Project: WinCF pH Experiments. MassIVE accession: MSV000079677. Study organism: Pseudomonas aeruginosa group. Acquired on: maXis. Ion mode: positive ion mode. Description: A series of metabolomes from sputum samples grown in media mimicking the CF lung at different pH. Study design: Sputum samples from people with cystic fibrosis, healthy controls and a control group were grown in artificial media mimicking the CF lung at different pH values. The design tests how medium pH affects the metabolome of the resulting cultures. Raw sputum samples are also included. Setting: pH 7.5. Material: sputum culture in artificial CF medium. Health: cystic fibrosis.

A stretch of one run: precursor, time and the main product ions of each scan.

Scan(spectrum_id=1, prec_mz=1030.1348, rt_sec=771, mass_to_charge=np.array([522.5984,523.6001,524.5829,525.5836,482.5347,508.5747,508.5420,523.6835,130.0966,464.5274,520.5804,409.6856,521.5668,524.6872,526.4006,328.1894,411.2441,433.2994,494.6026,356.3037,410.8613,528.5645,218.9209,524.4029,158.9585,175.0365,526.7290,276.1922]), rel=np.array([100,46,37,14,7,7,6,5,4,3,3,3,3,3,3,3,3,3,3,3,3,3,3,3,3,3,3,3]))

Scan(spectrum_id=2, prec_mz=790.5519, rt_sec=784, mass_to_charge=np.array([184.0731,605.5466,606.5517,523.5961,522.5928,603.5318,787.5930,607.5563,522.5870,185.0760,725.5543,666.4897,745.4788,647.5759,352.2809,604.5441,341.3108,342.3081,354.2954,511.5618,735.5409,339.2929,667.4723,746.5212,788.6308,353.2880,788.5833,527.1292]), rel=np.array([100,47,22,10,8,8,7,7,6,5,5,5,5,5,5,4,4,4,4,4,4,4,4,4,4,3,3,3]))

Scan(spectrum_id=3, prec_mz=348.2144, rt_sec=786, mass_to_charge=np.array([230.1388,148.0855,231.1417,149.0917,232.1315,165.1112,206.1382,189.1117,207.1232,260.0781,230.1030,129.9873,287.1057,181.1045,158.9679,150.1516,305.1540,124.0888,249.1489,123.0635,174.0642,190.9861,223.1252,248.1521,310.1301,291.1006,232.7853,251.1200]), rel=np.array([100,43,19,18,11,10,9,7,7,7,7,7,6,6,6,6,6,6,6,6,6,6,6,5,5,5,5,5]))

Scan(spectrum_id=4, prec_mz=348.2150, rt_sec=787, mass_to_charge=np.array([230.1405,148.0871,206.1381,231.1432,232.1492,207.1226,231.1146,166.1014,248.1541,232.1734,186.9207,151.0838,165.1114,191.0963,79.0447,194.9432,285.1795,165.1447,197.0944,224.0202,125.0918,290.1488,190.0974,189.0602,250.1511,265.0968,310.1471,187.2198]), rel=np.array([100,53,30,18,16,14,12,12,11,10,9,8,8,8,7,7,7,7,7,7,7,7,7,6,6,6,6,6]))

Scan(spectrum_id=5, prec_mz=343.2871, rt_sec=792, mass_to_charge=np.array([240.2301,184.0741,264.2684,241.2358,284.1530,185.0818,195.1706,109.0981,221.2262,99.0452,205.1618,217.1943,155.1443,190.1137,286.3083,301.0051,307.1854,140.0725,247.2419,297.2956,201.1585,217.1123,224.1628,184.1751,242.2440,264.2041,282.3265,201.1021]), rel=np.array([100,62,36,28,24,18,15,14,14,14,13,13,13,13,12,12,12,12,12,12,11,11,11,11,11,11,11,11]))

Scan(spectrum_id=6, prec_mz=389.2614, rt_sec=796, mass_to_charge=np.array([371.2640,380.2677,362.2584,371.7632,240.0315,180.9568,184.0734,258.0403,264.2670,362.7589,216.9794,270.1596,331.2234,135.1172,248.1499,258.1042,362.9028,275.1536,275.0759,373.0874,248.1898,277.0443,239.1482,363.2602,265.2681,253.1401,339.2376,356.3890]), rel=np.array([100,66,59,54,39,32,29,28,24,21,19,19,17,14,12,12,12,11,11,11,11,11,11,11,11,11,10,10]))

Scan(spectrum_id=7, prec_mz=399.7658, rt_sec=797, mass_to_charge=np.array([184.0728,256.0023,339.2190,380.2677,370.2454,264.2666,379.2521,357.2260,248.1460,274.0070,255.0064,362.7580,257.0323,371.2560,185.0790,135.1180,257.9977,254.0119,163.0184,370.7581,180.9575,300.1539,168.0384,237.9873,253.1338,126.9663,258.0443,337.1996]), rel=np.array([100,43,37,33,30,29,21,16,16,16,15,15,13,13,12,11,11,11,10,10,9,9,9,9,9,9,9,9]))

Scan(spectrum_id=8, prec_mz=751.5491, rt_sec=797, mass_to_charge=np.array([184.0718,364.2612,387.2894,361.2730,185.0759,146.0612,125.0050,390.3071,189.1420,389.3010,606.5531,464.2990,125.1362,748.6068,747.6004,119.0874,391.2782,609.5183,390.3408,748.6639,163.1479,279.2674,610.5251,362.3047,363.2907,482.5059,611.5540,639.6146]), rel=np.array([100,38,33,24,17,16,15,14,14,14,13,13,12,12,12,11,11,11,11,10,10,10,10,10,10,10,9,9]))

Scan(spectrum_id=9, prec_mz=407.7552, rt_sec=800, mass_to_charge=np.array([355.1923,184.0725,274.0113,356.1915,313.2044,331.2180,388.2546,295.1928,327.1721,335.1677,151.1130,354.2010,330.0376,267.1915,295.9707,274.7036,214.9650,223.1521,379.2383,125.0050,168.1235,91.0570,95.0838,135.1229,238.9980,258.0070,294.9696,370.7606]), rel=np.array([100,99,43,38,37,31,31,29,26,26,24,23,23,22,21,21,21,20,20,20,20,20,20,20,20,20,19,19]))

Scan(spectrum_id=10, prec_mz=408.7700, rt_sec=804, mass_to_charge=np.array([331.2196,370.2470,216.9484,371.2571,184.0717,361.1997,230.8878,323.2272,249.1899,393.2209,283.1387,348.0961,343.2004,377.2881,308.0421,369.8503,319.8945,355.1918,266.9478,298.8915,304.8870,337.1468,371.7756,354.1748,385.7812,389.2765,391.7841,337.1864]), rel=np.array([100,92,75,60,56,55,53,46,44,37,36,36,36,36,35,35,34,33,33,31,31,31,31,31,31,31,31,30]))
